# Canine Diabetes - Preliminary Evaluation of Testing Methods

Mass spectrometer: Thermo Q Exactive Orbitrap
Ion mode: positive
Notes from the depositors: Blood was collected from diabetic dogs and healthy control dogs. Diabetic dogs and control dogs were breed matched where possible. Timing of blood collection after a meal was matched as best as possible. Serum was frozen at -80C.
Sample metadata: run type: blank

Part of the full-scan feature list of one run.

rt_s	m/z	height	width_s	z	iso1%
903	301.2160	9.7e4	2	-	-
903	805.5523	8.1e4	32	-	-
904	70.9910	1.7e5	2	-	-
904	91.0082	3.1e5	1	-	-
904	121.0151	6.8e4	3	-	-
904	92.0063	1.1e5	3	-	-
904	432.7554	3.1e5	101	-	-
904	420.2494	1.3e5	13	-	-
904	478.3290	1.1e5	17	-	-
904	103.0500	2.7e5	982	-	-
904	423.7688	8.1e4	2	-	-
904	343.2842	7.6e4	3	-	-
905	92.5031	2.7e5	3	-	-
905	242.1790	6.8e4	2	-	-
905	394.3517	3.2e5	7	1	29
905	85.0760	1.7e5	1	-	-
905	111.1423	8.8e4	1	-	-
905	111.9849	8.7e4	2	-	-
905	116.5239	1.1e5	20	-	-
905	111.0546	7.5e4	1	-	-
905	299.2570	1.2e5	3	1	17
905	92.0062	7.4e4	2	-	-
905	377.3247	1.0e5	5	1	36
905	90.0082	7.0e4	1	-	-
906	81.5204	3.0e5	2	-	-
906	70.9910	1.5e5	2	-	-
906	196.4935	7.4e4	3	-	-
906	353.2189	6.9e4	2	-	-
907	110.9889	2.4e5	1	-	-
907	111.9860	9.7e4	4	-	-
907	93.5030	9.2e4	11	-	-
907	83.0403	6.8e4	2	-	-
907	81.5204	3.3e5	8	-	-
907	349.1998	2.3e5	2	1	26
907	371.1818	2.2e5	2	1	21
907	92.0061	1.4e5	2	-	-
907	149.0229	1.4e5	3	-	-
907	84.0575	1.3e5	2	-	-
907	399.3066	1.3e5	7	-	-
907	114.5178	8.8e4	3	-	-
907	89.0081	4.6e5	3	-	-
907	70.9910	1.9e5	2	-	-
907	366.2264	1.1e5	2	-	-
907	391.2831	8.0e4	7	-	-
907	409.2467	7.6e4	2	-	-
908	90.5258	3.5e5	3	-	-
908	113.0705	1.7e5	1	-	-
908	110.9889	2.6e5	9	-	-
908	83.0406	7.0e4	4	-	-
908	300.2888	3.0e5	3	1	20
908	85.0759	9.6e4	1	-	-
909	89.0081	4.4e5	6	-	-
909	91.0083	3.2e5	3	-	-
909	92.0062	1.3e5	2	-	-
909	102.0659	8.9e4	3	-	-
909	421.7550	7.9e4	17	-	-
909	70.9910	1.6e5	2	-	-
909	84.0575	1.2e5	2	-	-
909	351.3288	7.7e4	5	-	-
910	92.5031	2.7e5	5	-	-
910	92.0063	8.6e4	2	-	-
910	90.5258	3.4e5	41	-	-
910	85.0759	1.5e5	2	-	-
910	110.8967	7.9e4	4	-	-
911	111.1425	1.1e5	2	-	-
911	84.0575	1.0e5	1	-	-
911	110.8991	7.7e4	2	-	-
911	143.1063	1.0e5	3	-	-
912	443.2393	2.5e5	2	1	23
912	438.2842	1.9e5	2	1	30
912	92.0059	9.7e4	1	-	-
912	112.0505	9.6e4	2	-	-
912	403.2471	7.6e4	2	-	-
912	125.0959	4.4e5	2	1	8
912	856.5800	7.7e4	5	-	-
912	279.1584	1.6e5	3	-	-
912	111.9857	9.6e4	9	-	-
912	111.0546	8.0e4	1	-	-
912	91.0083	3.4e5	2	-	-
912	114.5180	7.1e4	9	-	-
912	104.0301	6.9e4	6	-	-
913	70.9910	1.7e5	3	-	-
913	113.0705	9.0e4	1	-	-
913	90.0083	6.8e4	2	-	-
913	85.0760	4.2e5	1	-	-
913	196.4936	7.4e4	3	-	-
913	91.0083	2.8e5	1	-	-
914	85.0760	2.9e5	1	-	-
914	84.0575	1.2e5	3	-	-
914	149.0229	1.5e5	5	-	-
914	92.0062	1.1e5	4	-	-
914	429.2601	2.2e5	3	1	35
914	424.3050	1.2e5	2	1	31
914	438.3781	8.3e4	4	1	21
914	273.1287	7.1e4	1	-	-
915	91.0082	3.4e5	2	-	-
915	70.9910	1.6e5	1	-	-
915	89.0081	4.3e5	3	-	-
915	92.0063	1.4e5	3	-	-
916	92.5031	2.7e5	11	-	-
